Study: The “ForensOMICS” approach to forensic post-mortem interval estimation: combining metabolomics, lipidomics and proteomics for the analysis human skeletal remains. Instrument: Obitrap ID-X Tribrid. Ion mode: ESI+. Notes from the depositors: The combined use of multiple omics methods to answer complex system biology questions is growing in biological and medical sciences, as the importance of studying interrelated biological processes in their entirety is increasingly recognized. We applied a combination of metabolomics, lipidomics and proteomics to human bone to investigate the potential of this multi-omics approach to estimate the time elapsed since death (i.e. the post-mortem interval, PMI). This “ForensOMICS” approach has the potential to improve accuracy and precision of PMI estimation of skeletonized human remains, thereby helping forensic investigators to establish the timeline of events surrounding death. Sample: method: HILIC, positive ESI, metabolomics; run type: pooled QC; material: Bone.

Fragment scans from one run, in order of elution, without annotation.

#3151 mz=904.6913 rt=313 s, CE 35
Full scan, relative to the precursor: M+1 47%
| m/z | rel. int. |
|---|---|
| 132.0645 | 47 |
| 133.0853 | 100 |
| 178.9191 | 58 |
| 699.0483 | 64 |

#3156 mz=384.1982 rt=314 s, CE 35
| m/z | rel. int. |
|---|---|
| 69.6900 | 8 |
| 114.0656 | 100 |
| 117.0901 | 11 |
| 158.6246 | 8 |
| 173.4550 | 26 |
| 173.4643 | 67 |
| 196.6967 | 8 |

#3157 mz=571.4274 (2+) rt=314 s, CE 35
| m/z | rel. int. |
|---|---|
| 121.7513 | 13 |
| 133.0851 | 100 |
| 134.0887 | 13 |
| 134.5558 | 12 |
| 136.0623 | 12 |
| 139.3064 | 11 |
| 139.6991 | 13 |
| 142.0090 | 11 |
| 144.1717 | 13 |
| 147.2831 | 13 |
| 147.3268 | 12 |
| 147.3447 | 21 |
| 147.3545 | 28 |
| 147.3640 | 28 |
| 147.3736 | 19 |
| 159.3302 | 15 |
| 162.1805 | 13 |
| 173.4608 | 34 |
| 177.1111 | 41 |
| 199.1251 | 16 |
| 220.9648 | 16 |
| 221.1372 | 28 |
| 240.3650 | 17 |
| 249.2633 | 14 |
| 359.7807 | 19 |
| 387.2004 | 20 |
| 504.3616 | 16 |

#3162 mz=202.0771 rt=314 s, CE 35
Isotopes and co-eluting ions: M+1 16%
| m/z | rel. int. |
|---|---|
| 67.6900 | 3 |
| 72.1631 | 3 |
| 80.2280 | 3 |
| 103.2848 | 3 |
| 112.6161 | 3 |
| 116.1091 | 3 |
| 147.2131 | 3 |
| 173.4617 | 11 |
| 202.0769 | 100 |

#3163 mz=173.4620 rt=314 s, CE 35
| m/z | rel. int. |
|---|---|
| 133.0058 | 84 |
| 139.1159 | 89 |
| 170.0434 | 100 |

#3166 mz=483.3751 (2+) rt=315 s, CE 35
| m/z | rel. int. |
|---|---|
| 97.2897 | 7 |
| 105.7203 | 7 |
| 106.4859 | 7 |
| 106.8331 | 7 |
| 109.5488 | 8 |
| 133.0853 | 35 |
| 136.2607 | 9 |
| 151.0154 | 10 |
| 172.9138 | 11 |
| 173.4518 | 25 |
| 173.4620 | 100 |
| 173.4710 | 13 |
| 177.1116 | 21 |
| 206.2466 | 11 |
| 268.1281 | 12 |
| 283.1739 | 25 |
| 351.5671 | 14 |
| 680.9940 | 16 |
| 684.6777 | 16 |

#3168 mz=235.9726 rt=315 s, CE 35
| m/z | rel. int. |
|---|---|
| 102.0908 | 53 |
| 103.0943 | 39 |
| 128.9560 | 28 |
| 129.9897 | 30 |
| 160.1323 | 43 |
| 161.1358 | 100 |
| 173.0944 | 33 |
| 182.9610 | 30 |

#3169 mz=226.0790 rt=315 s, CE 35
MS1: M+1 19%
| m/z | rel. int. |
|---|---|
| 59.8951 | 78 |
| 59.8972 | 84 |
| 127.9596 | 69 |
| 226.0787 | 100 |

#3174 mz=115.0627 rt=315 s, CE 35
| m/z | rel. int. |
|---|---|
| 70.0647 | 81 |
| 73.0474 | 26 |
| 74.9309 | 19 |
| 74.9664 | 19 |
| 87.0742 | 52 |
| 115.0627 | 100 |

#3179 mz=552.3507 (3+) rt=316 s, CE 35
| m/z | rel. int. |
|---|---|
| 173.4583 | 100 |
| 173.4672 | 19 |
| 177.1114 | 26 |
| 186.0403 | 13 |
| 197.9401 | 13 |
| 199.1243 | 15 |
| 204.8799 | 12 |
| 205.4464 | 13 |
| 221.1375 | 21 |
| 226.4027 | 11 |
| 266.6664 | 12 |
| 339.3326 | 12 |
| 342.7039 | 13 |
| 343.4985 | 14 |
| 420.1566 | 13 |
| 481.6289 | 13 |
| 535.4554 | 42 |
| 581.8465 | 15 |
| 629.1314 | 14 |
| 1362.8470 | 16 |

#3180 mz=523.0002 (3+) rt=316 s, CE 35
| m/z | rel. int. |
|---|---|
| 133.0853 | 96 |
| 159.5329 | 23 |
| 169.1084 | 24 |
| 169.8119 | 23 |
| 173.4605 | 100 |
| 177.1115 | 56 |
| 273.4021 | 25 |
| 276.1210 | 24 |
| 361.3111 | 25 |
| 370.7062 | 28 |
| 380.9236 | 26 |

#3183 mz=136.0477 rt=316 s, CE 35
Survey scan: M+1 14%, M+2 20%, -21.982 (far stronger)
| m/z | rel. int. |
|---|---|
| 64.0180 | 7 |
| 109.0100 | 5 |
| 116.0689 | 5 |
| 118.0394 | 12 |
| 125.1691 | 5 |
| 136.0499 | 100 |

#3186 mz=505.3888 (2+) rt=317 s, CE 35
| m/z | rel. int. |
|---|---|
| 102.0670 | 8 |
| 103.6588 | 6 |
| 109.9086 | 6 |
| 115.5565 | 6 |
| 123.1096 | 7 |
| 124.5817 | 8 |
| 133.0852 | 73 |
| 141.1353 | 8 |
| 160.8136 | 9 |
| 173.4630 | 100 |
| 177.1111 | 32 |
| 200.6290 | 10 |
| 208.0475 | 10 |
| 221.1376 | 13 |
| 237.6535 | 10 |
| 362.2208 | 20 |
| 385.3655 | 11 |
| 503.3033 | 15 |
| 525.8033 | 10 |
| 547.3317 | 12 |
| 652.4076 | 11 |
| 675.0392 | 11 |
| 899.5573 | 13 |

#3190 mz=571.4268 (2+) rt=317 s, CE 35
| m/z | rel. int. |
|---|---|
| 107.5283 | 8 |
| 111.5074 | 8 |
| 117.0905 | 10 |
| 129.4989 | 8 |
| 130.5436 | 8 |
| 133.0853 | 74 |
| 133.9554 | 8 |
| 134.0884 | 9 |
| 134.1402 | 8 |
| 173.4625 | 100 |
| 177.1114 | 31 |
| 221.1375 | 21 |
| 306.2195 | 12 |
| 428.7637 | 16 |
| 450.0865 | 12 |
| 563.4156 | 16 |
| 850.8489 | 13 |
| 963.2670 | 12 |

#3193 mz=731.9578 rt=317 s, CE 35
| m/z | rel. int. |
|---|---|
| 87.0440 | 28 |
| 89.0598 | 100 |
| 133.0863 | 61 |
| 159.0847 | 13 |
| 166.0249 | 14 |
| 177.1122 | 21 |
| 183.1703 | 14 |
| 221.1381 | 17 |
| 429.7314 | 15 |
| 462.9703 | 12 |

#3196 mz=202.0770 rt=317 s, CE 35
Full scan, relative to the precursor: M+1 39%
| m/z | rel. int. |
|---|---|
| 65.0177 | 3 |
| 111.0738 | 3 |
| 187.2380 | 3 |
| 202.0768 | 100 |

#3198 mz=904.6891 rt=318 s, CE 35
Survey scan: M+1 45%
| m/z | rel. int. |
|---|---|
| 133.0853 | 95 |
| 150.9440 | 58 |
| 381.2622 | 71 |
| 406.8743 | 75 |
| 762.5795 | 89 |
| 888.6602 | 100 |

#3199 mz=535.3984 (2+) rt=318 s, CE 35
| m/z | rel. int. |
|---|---|
| 133.0853 | 100 |
| 134.9273 | 27 |
| 137.2552 | 24 |
| 145.0344 | 28 |
| 147.3226 | 26 |
| 147.3337 | 24 |
| 147.3414 | 53 |
| 147.3517 | 47 |
| 147.3610 | 56 |
| 147.3703 | 43 |
| 147.3813 | 25 |
| 173.4634 | 49 |
| 177.1122 | 33 |
| 182.1429 | 29 |
| 201.4430 | 33 |
| 227.1183 | 36 |
| 304.2735 | 33 |
| 330.0189 | 37 |
| 358.8322 | 39 |
| 406.2478 | 39 |

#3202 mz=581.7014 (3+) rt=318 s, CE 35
| m/z | rel. int. |
|---|---|
| 160.2601 | 8 |
| 163.4603 | 10 |
| 166.2439 | 9 |
| 173.4582 | 100 |
| 173.4678 | 21 |
| 177.1111 | 23 |
| 182.0285 | 13 |
| 199.9207 | 11 |
| 213.9587 | 12 |
| 221.1372 | 16 |
| 229.6505 | 11 |
| 282.2783 | 14 |
| 299.3040 | 14 |
| 392.1992 | 13 |
| 411.7369 | 11 |
| 427.4142 | 11 |
| 537.5322 | 15 |
| 551.1737 | 13 |
| 578.5007 | 13 |
| 590.7753 | 11 |
| 647.6918 | 12 |
| 1569.2711 | 14 |

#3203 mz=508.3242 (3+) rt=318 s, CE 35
| m/z | rel. int. |
|---|---|
| 133.0852 | 100 |
| 138.2201 | 13 |
| 139.4647 | 14 |
| 173.4632 | 63 |
| 177.1114 | 50 |
| 191.6370 | 15 |
| 197.7044 | 16 |
| 205.0183 | 16 |
| 221.0797 | 17 |
| 226.2620 | 21 |
| 230.0544 | 17 |
| 350.8446 | 18 |
| 406.7794 | 22 |
| 460.0558 | 20 |
| 491.4300 | 85 |
| 1043.6890 | 22 |
| 1110.9344 | 23 |
| 1428.3607 | 22 |

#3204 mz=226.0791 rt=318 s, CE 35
| m/z | rel. int. |
|---|---|
| 69.9738 | 41 |
| 79.9351 | 46 |
| 91.0534 | 42 |
| 99.1155 | 58 |
| 150.9070 | 41 |
| 213.7785 | 50 |
| 226.0792 | 100 |

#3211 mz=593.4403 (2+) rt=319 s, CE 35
| m/z | rel. int. |
|---|---|
| 122.6969 | 30 |
| 132.3070 | 31 |
| 133.0852 | 100 |
| 147.3413 | 38 |
| 147.3529 | 61 |
| 147.3620 | 79 |
| 147.3721 | 66 |
| 173.4621 | 81 |
| 191.4224 | 41 |
| 220.2685 | 36 |
| 224.3883 | 35 |
| 240.7434 | 39 |
| 293.9001 | 47 |
| 294.0264 | 41 |
| 306.3269 | 41 |
| 366.6640 | 41 |
| 367.7265 | 40 |
| 468.3276 | 46 |
| 638.9186 | 45 |

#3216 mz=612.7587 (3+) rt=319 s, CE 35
| m/z | rel. int. |
|---|---|
| 147.2041 | 30 |
| 147.3410 | 31 |
| 147.3488 | 52 |
| 147.3564 | 78 |
| 147.3656 | 54 |
| 147.3742 | 41 |
| 147.3818 | 35 |
| 158.1730 | 29 |
| 173.4623 | 100 |
| 206.7528 | 36 |
| 221.1369 | 51 |
| 232.2436 | 36 |
| 265.5176 | 37 |
| 328.6929 | 48 |
| 354.0625 | 50 |
| 371.2212 | 34 |
| 595.4717 | 78 |
| 928.1380 | 43 |
| 947.5427 | 45 |
| 1143.8046 | 41 |

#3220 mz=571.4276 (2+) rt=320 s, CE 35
| m/z | rel. int. |
|---|---|
| 117.0904 | 17 |
| 120.5042 | 9 |
| 122.5042 | 10 |
| 124.0662 | 9 |
| 133.0853 | 100 |
| 134.0891 | 10 |
| 136.0752 | 9 |
| 141.3235 | 10 |
| 143.7758 | 9 |
| 149.6913 | 10 |
| 173.4589 | 27 |
| 173.4657 | 10 |
| 177.1115 | 40 |
| 181.1423 | 10 |
| 188.1323 | 10 |
| 204.7347 | 10 |
| 221.1373 | 24 |
| 319.8597 | 12 |
| 341.3410 | 13 |
| 366.9369 | 13 |
| 392.2235 | 12 |
| 397.5565 | 12 |
| 437.2735 | 17 |
| 445.9220 | 12 |
| 488.1441 | 13 |
| 793.8990 | 17 |
| 858.9023 | 14 |
| 1127.3949 | 16 |

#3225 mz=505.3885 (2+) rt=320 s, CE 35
| m/z | rel. int. |
|---|---|
| 99.0923 | 6 |
| 99.7328 | 5 |
| 100.7169 | 6 |
| 101.0149 | 5 |
| 102.0671 | 12 |
| 109.8618 | 7 |
| 111.1159 | 7 |
| 117.0905 | 10 |
| 133.0853 | 100 |
| 163.8828 | 9 |
| 173.4487 | 12 |
| 173.4593 | 72 |
| 173.4705 | 13 |
| 177.1111 | 47 |
| 178.2188 | 10 |
| 197.3575 | 10 |
| 199.1243 | 21 |
| 221.1380 | 29 |
| 227.1656 | 10 |
| 285.3555 | 11 |
| 322.4278 | 11 |
| 362.2218 | 26 |
| 422.1286 | 11 |
| 503.3033 | 20 |
| 535.2045 | 11 |
| 591.3565 | 16 |
| 831.9664 | 13 |
| 911.8753 | 13 |

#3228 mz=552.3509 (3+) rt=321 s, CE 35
| m/z | rel. int. |
|---|---|
| 139.7736 | 19 |
| 142.6981 | 22 |
| 147.3438 | 30 |
| 147.3527 | 67 |
| 147.3618 | 48 |
| 147.3702 | 34 |
| 147.3794 | 28 |
| 173.4567 | 26 |
| 173.4636 | 46 |
| 176.2835 | 22 |
| 177.1111 | 52 |
| 187.5260 | 24 |
| 221.1375 | 46 |
| 222.4361 | 22 |
| 222.5221 | 24 |
| 283.1741 | 27 |
| 448.2589 | 33 |
| 535.4545 | 100 |
| 657.6646 | 28 |
| 771.3444 | 27 |
| 917.5970 | 30 |
| 965.5079 | 36 |
| 971.5315 | 29 |
| 1018.7064 | 28 |
| 1086.8546 | 31 |
| 1383.2155 | 32 |
| 1575.7471 | 36 |

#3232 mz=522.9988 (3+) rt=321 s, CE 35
| m/z | rel. int. |
|---|---|
| 133.0851 | 27 |
| 163.3892 | 6 |
| 173.4593 | 100 |
| 177.1112 | 8 |
| 180.1266 | 8 |
| 183.5846 | 7 |
| 189.9574 | 7 |
| 221.1370 | 12 |
| 253.1554 | 8 |
| 258.0933 | 7 |
| 274.5286 | 8 |
| 386.3604 | 9 |
| 669.4449 | 9 |
| 675.6165 | 9 |
| 740.7081 | 9 |

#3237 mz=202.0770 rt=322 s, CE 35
| m/z | rel. int. |
|---|---|
| 56.0573 | 4 |
| 66.9214 | 3 |
| 72.8913 | 3 |
| 74.9692 | 4 |
| 166.9619 | 3 |
| 202.0770 | 100 |

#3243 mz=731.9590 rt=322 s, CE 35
| m/z | rel. int. |
|---|---|
| 87.0441 | 34 |
| 89.0598 | 100 |
| 97.9138 | 17 |
| 133.0862 | 92 |
| 177.1117 | 21 |
| 288.2115 | 15 |
| 288.7346 | 16 |
| 336.8384 | 18 |
| 338.7603 | 17 |
| 399.9323 | 15 |
| 516.7512 | 16 |
| 556.9634 | 16 |
| 590.4164 | 18 |
| 612.6470 | 16 |

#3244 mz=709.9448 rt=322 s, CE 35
| m/z | rel. int. |
|---|---|
| 85.9925 | 11 |
| 87.0441 | 19 |
| 89.0598 | 100 |
| 133.0863 | 40 |
| 140.8399 | 13 |
| 177.1127 | 35 |
| 221.1382 | 23 |
| 311.1602 | 12 |
| 327.1028 | 12 |
| 664.4604 | 24 |

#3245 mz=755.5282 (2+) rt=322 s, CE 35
| m/z | rel. int. |
|---|---|
| 133.0852 | 46 |
| 134.1944 | 11 |
| 170.1157 | 14 |
| 173.4556 | 65 |
| 173.4650 | 100 |
| 177.1115 | 20 |
| 201.0966 | 15 |
| 221.1372 | 24 |
| 323.1504 | 15 |
| 643.7381 | 16 |

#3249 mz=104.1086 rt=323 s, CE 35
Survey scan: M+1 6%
| m/z | rel. int. |
|---|---|
| 58.0648 | 15 |
| 59.0727 | 3 |
| 60.0805 | 48 |
| 104.1065 | 100 |

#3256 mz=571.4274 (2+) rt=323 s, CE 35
| m/z | rel. int. |
|---|---|
| 107.3405 | 6 |
| 110.3823 | 5 |
| 113.0263 | 6 |
| 133.0852 | 61 |
| 134.0888 | 13 |
| 145.9361 | 7 |
| 160.3068 | 6 |
| 173.4572 | 100 |
| 173.4667 | 39 |
| 177.1113 | 34 |
| 221.1378 | 8 |
| 240.3352 | 8 |
| 283.3597 | 9 |
| 358.7950 | 9 |
| 404.0430 | 9 |
| 509.6913 | 10 |
| 688.4376 | 10 |
| 818.5953 | 10 |
| 831.5344 | 9 |
| 905.2805 | 11 |

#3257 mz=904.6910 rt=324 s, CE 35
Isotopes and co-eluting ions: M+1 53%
| m/z | rel. int. |
|---|---|
| 104.1035 | 57 |
| 107.0112 | 70 |
| 113.8610 | 72 |
| 127.1569 | 61 |
| 133.0850 | 84 |
| 140.8963 | 60 |
| 143.1901 | 79 |
| 146.0350 | 70 |
| 153.9036 | 76 |
| 154.9915 | 66 |
| 156.1752 | 68 |
| 181.8502 | 72 |
| 266.0220 | 79 |
| 424.0338 | 99 |
| 501.6963 | 86 |
| 768.4534 | 96 |
| 777.3923 | 91 |
| 786.2224 | 100 |
| 837.8923 | 97 |
| 888.6628 | 99 |

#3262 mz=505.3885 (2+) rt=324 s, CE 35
| m/z | rel. int. |
|---|---|
| 102.4610 | 6 |
| 113.3993 | 6 |
| 133.0852 | 64 |
| 151.5017 | 7 |
| 155.8150 | 8 |
| 158.8738 | 7 |
| 160.7205 | 8 |
| 170.1841 | 9 |
| 173.4605 | 100 |
| 176.6802 | 9 |
| 177.1114 | 37 |
| 193.2249 | 9 |
| 198.4371 | 10 |
| 198.6074 | 8 |
| 221.1375 | 21 |
| 232.2699 | 10 |
| 251.6659 | 9 |
| 298.0955 | 9 |
| 309.0681 | 9 |
| 309.3563 | 10 |
| 320.7622 | 9 |
| 341.0120 | 10 |
| 349.4870 | 9 |
| 362.2213 | 35 |
| 373.1955 | 9 |
| 441.5851 | 10 |
| 670.1246 | 10 |
| 784.9529 | 10 |

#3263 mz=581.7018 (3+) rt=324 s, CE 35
| m/z | rel. int. |
|---|---|
| 147.1996 | 11 |
| 155.7581 | 10 |
| 164.4177 | 11 |
| 173.4634 | 100 |
| 177.1119 | 21 |
| 217.3649 | 10 |
| 273.6907 | 10 |
| 282.2787 | 13 |
| 389.1967 | 11 |
| 644.6865 | 11 |
| 1365.2664 | 14 |

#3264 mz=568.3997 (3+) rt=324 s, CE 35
| m/z | rel. int. |
|---|---|
| 140.7931 | 28 |
| 142.7831 | 31 |
| 144.9661 | 28 |
| 145.1330 | 30 |
| 147.3467 | 70 |
| 147.3544 | 74 |
| 147.3644 | 74 |
| 147.3731 | 44 |
| 150.2870 | 30 |
| 157.6317 | 32 |
| 166.4233 | 31 |
| 173.4618 | 90 |
| 177.0528 | 35 |
| 177.1108 | 59 |
| 211.2703 | 33 |
| 213.5374 | 40 |
| 228.1962 | 33 |
| 248.9415 | 35 |
| 248.9590 | 32 |
| 384.3583 | 38 |
| 496.2997 | 36 |
| 541.3799 | 43 |
| 551.4492 | 100 |
| 657.4376 | 44 |
| 788.9981 | 41 |
| 800.0081 | 46 |
| 814.0493 | 44 |
| 1324.4313 | 49 |

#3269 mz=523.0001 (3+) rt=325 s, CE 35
| m/z | rel. int. |
|---|---|
| 133.0854 | 35 |
| 155.0981 | 8 |
| 161.9825 | 8 |
| 173.4610 | 100 |
| 177.1116 | 25 |
| 395.4721 | 11 |
| 578.1302 | 11 |

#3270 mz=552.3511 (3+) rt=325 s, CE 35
| m/z | rel. int. |
|---|---|
| 147.3364 | 24 |
| 147.3451 | 27 |
| 147.3538 | 37 |
| 147.3622 | 44 |
| 147.3719 | 31 |
| 147.3802 | 24 |
| 160.3909 | 19 |
| 160.8105 | 19 |
| 173.4632 | 44 |
| 177.1113 | 47 |
| 221.1371 | 45 |
| 226.4776 | 23 |
| 243.1499 | 33 |
| 314.3080 | 25 |
| 340.4342 | 28 |
| 377.2730 | 24 |
| 442.6428 | 26 |
| 535.4542 | 100 |
| 696.8812 | 27 |

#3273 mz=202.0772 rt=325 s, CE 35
| m/z | rel. int. |
|---|---|
| 112.8759 | 3 |
| 118.0577 | 3 |
| 202.0769 | 100 |

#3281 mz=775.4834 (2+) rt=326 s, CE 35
| m/z | rel. int. |
|---|---|
| 133.0852 | 30 |
| 133.8555 | 8 |
| 134.1528 | 9 |
| 144.3178 | 8 |
| 150.4324 | 8 |
| 173.4541 | 27 |
| 173.4636 | 100 |
| 177.1118 | 15 |
| 194.6372 | 10 |
| 210.3344 | 10 |
| 210.8723 | 11 |
| 219.2788 | 10 |
| 277.7191 | 10 |
| 314.4428 | 10 |
| 361.4480 | 11 |
| 406.8737 | 11 |
| 565.2685 | 12 |
| 569.8032 | 12 |
| 657.5007 | 13 |
| 694.6047 | 12 |
| 768.2304 | 13 |
| 895.0554 | 12 |

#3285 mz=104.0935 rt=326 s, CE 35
| m/z | rel. int. |
|---|---|
| 58.0648 | 25 |
| 59.0727 | 5 |
| 60.0805 | 100 |

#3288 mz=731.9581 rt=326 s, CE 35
| m/z | rel. int. |
|---|---|
| 89.0598 | 100 |
| 133.0863 | 80 |
| 177.1123 | 20 |
| 221.1384 | 39 |
| 308.3782 | 20 |
| 448.1682 | 19 |

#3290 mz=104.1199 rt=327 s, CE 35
| m/z | rel. int. |
|---|---|
| 58.0648 | 28 |
| 59.0726 | 6 |
| 60.0804 | 100 |

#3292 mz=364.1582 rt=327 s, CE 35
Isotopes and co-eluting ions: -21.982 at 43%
| m/z | rel. int. |
|---|---|
| 120.0802 | 6 |
| 288.7817 | 4 |
| 319.1358 | 5 |
| 364.1586 | 100 |

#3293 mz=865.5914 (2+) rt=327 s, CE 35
| m/z | rel. int. |
|---|---|
| 143.8238 | 6 |
| 151.0554 | 6 |
| 167.2098 | 6 |
| 173.4541 | 24 |
| 173.4636 | 100 |
| 311.6714 | 8 |
| 416.7035 | 9 |
| 644.0207 | 7 |
| 894.5010 | 10 |
| 1285.4895 | 9 |
| 1604.7692 | 9 |

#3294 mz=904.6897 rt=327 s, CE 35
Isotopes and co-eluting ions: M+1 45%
| m/z | rel. int. |
|---|---|
| 104.0977 | 49 |
| 128.0260 | 63 |
| 133.0855 | 100 |
| 141.9544 | 61 |
| 142.0815 | 71 |
| 147.0026 | 60 |
| 154.8902 | 75 |
| 157.8939 | 67 |
| 185.0921 | 65 |
| 274.1244 | 76 |
| 307.7621 | 81 |
| 323.7313 | 86 |
| 409.7871 | 87 |
| 427.4337 | 79 |
| 447.9962 | 75 |
| 476.7750 | 81 |
| 516.8599 | 93 |

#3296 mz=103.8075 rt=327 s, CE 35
| m/z | rel. int. |
|---|---|
| 58.0648 | 23 |
| 59.0727 | 5 |
| 60.0805 | 100 |

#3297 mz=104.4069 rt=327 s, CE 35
| m/z | rel. int. |
|---|---|
| 58.0648 | 27 |
| 59.0726 | 5 |
| 60.0805 | 100 |

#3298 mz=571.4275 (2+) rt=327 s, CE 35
| m/z | rel. int. |
|---|---|
| 107.0088 | 7 |
| 109.6898 | 8 |
| 111.6957 | 8 |
| 115.8223 | 8 |
| 116.5490 | 8 |
| 117.0902 | 9 |
| 124.4148 | 8 |
| 125.0168 | 8 |
| 129.4881 | 9 |
| 133.0853 | 63 |
| 134.4604 | 9 |
| 137.7283 | 10 |
| 145.1144 | 9 |
| 171.3972 | 10 |
| 173.4625 | 100 |
| 177.1115 | 17 |
| 180.3461 | 13 |
| 221.1387 | 11 |
| 287.6773 | 12 |
| 440.8693 | 11 |
| 595.5127 | 12 |
| 620.5832 | 13 |
| 990.2670 | 13 |
| 1107.2139 | 12 |

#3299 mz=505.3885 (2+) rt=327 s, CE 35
| m/z | rel. int. |
|---|---|
| 102.0670 | 15 |
| 106.5868 | 12 |
| 131.8890 | 15 |
| 133.0852 | 100 |
| 134.9326 | 15 |
| 145.9886 | 16 |
| 167.9341 | 15 |
| 172.8676 | 14 |
| 173.3900 | 15 |
| 173.4559 | 76 |
| 173.4655 | 81 |
| 177.1114 | 34 |
| 191.9430 | 17 |
| 199.1244 | 35 |
| 205.9255 | 16 |
| 207.7638 | 16 |
| 209.3712 | 16 |
| 221.1372 | 25 |
| 249.1555 | 18 |
| 707.0748 | 19 |
